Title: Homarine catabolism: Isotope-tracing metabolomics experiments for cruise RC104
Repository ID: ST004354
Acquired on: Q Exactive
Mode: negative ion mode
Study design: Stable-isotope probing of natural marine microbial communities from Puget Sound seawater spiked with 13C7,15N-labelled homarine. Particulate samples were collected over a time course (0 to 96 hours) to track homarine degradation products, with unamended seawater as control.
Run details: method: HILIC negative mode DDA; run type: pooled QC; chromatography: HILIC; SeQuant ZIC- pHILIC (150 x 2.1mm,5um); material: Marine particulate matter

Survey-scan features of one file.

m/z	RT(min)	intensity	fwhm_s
61.1149	20.23	6.7e4	7
100.0026	20.23	2.7e4	28
115.0136	20.23	2.5e4	21
108.0383	20.23	2.5e4	37
254.9124	20.23	1.8e4	22
84.0441	20.23	1.4e4	97
85.0030	20.23	1.4e4	33
168.0767	20.23	1.3e4	8
127.0137	20.23	1.2e4	19
76.9867	20.25	3.4e4	20
104.0240	20.25	2.8e4	39
251.4220	20.25	1.7e4	15
118.0033	20.25	1.6e4	52
253.9021	20.25	1.5e4	22
159.0301	20.25	1.3e4	34
112.0503	20.25	1.2e4	40
113.0343	20.27	5.9e4	68
161.0458	20.27	5.4e4	10
165.0771	20.27	2.6e4	32
232.9237	20.27	2.0e4	11
79.0288	20.27	1.7e4	34
176.0568	20.27	1.7e4	53
217.0723	20.27	1.3e4	28
156.0403	20.27	1.3e4	31
160.0505	20.29	4.9e4	41
146.0348	20.29	4.6e4	42
120.0190	20.29	3.5e4	18
193.0722	20.29	2.3e4	30
135.0664	20.29	2.1e4	40
203.0929	20.29	1.9e4	21
117.0445	20.29	1.7e4	69
210.0776	20.29	1.6e4	38
199.1694	20.29	1.4e4	63
112.0026	20.29	1.3e4	10
203.0568	20.29	1.3e4	25
147.0552	20.29	1.3e4	37
199.0618	20.29	1.2e4	11
180.0768	20.31	1.9e4	70
219.0881	20.31	1.4e4	8
143.0351	20.31	1.3e4	36
296.8972	20.33	1.8e4	25
220.9439	20.33	1.6e4	27
167.0564	20.33	1.6e4	36
165.0182	20.33	1.3e4	11
137.0708	20.33	1.3e4	22
238.9480	20.35	2.9e4	54
212.1325	20.35	2.9e4	12
211.9112	20.37	4.7e4	15
274.9215	20.37	1.5e4	44
340.9161	20.37	1.4e4	7
224.9345	20.37	1.2e4	11
212.2361	20.39	3.8e4	14
298.9028	20.39	1.2e4	32
266.9198	20.41	1.4e4	24
61.0169	20.43	6.9e4	11
61.1149	20.43	6.8e4	9
211.2784	20.43	4.2e4	9
174.0775	20.43	2.2e4	28
314.8806	20.43	1.9e4	45
157.0106	20.43	1.7e4	21
176.0819	20.43	1.6e4	62
211.7862	20.46	1.4e4	14
256.8901	20.46	1.3e4	35
262.9116	20.48	1.7e4	18
166.9513	20.48	1.4e4	10
264.9103	20.50	1.6e4	15
242.4231	20.50	1.6e4	15
212.0254	20.50	1.5e4	86
273.9247	20.50	1.4e4	11
237.1238	20.50	1.2e4	19
136.9483	20.50	1.2e4	16
206.1622	20.50	1.2e4	7
290.9220	20.50	1.2e4	27
293.1757	20.50	1.2e4	9
199.9374	20.52	1.9e4	9
235.1208	20.52	1.7e4	14
177.0408	20.52	1.6e4	84
222.9141	20.52	1.3e4	32
100.0026	20.56	2.5e4	35
157.0104	20.56	1.3e4	12
254.9124	20.56	1.3e4	8
92.9742	20.58	1.7e4	15
190.0612	20.60	1.5e4	13
121.0281	20.63	2.9e4	24
102.9873	20.63	1.8e4	159
123.0299	20.63	1.7e4	54
134.9850	20.63	1.5e4	26
304.8861	20.63	1.5e4	19
139.0613	20.65	1.6e4	15
298.9032	20.65	1.4e4	10
76.9966	20.65	1.2e4	19
76.9687	20.66	5.3e4	162
212.1325	20.66	2.9e4	13
253.9019	20.66	2.0e4	13
143.0701	20.66	1.2e4	23
220.9158	20.69	2.5e4	13
258.9437	20.69	1.9e4	42
194.9692	20.69	1.6e4	49
199.0617	20.69	1.3e4	20
207.0882	20.69	1.3e4	13
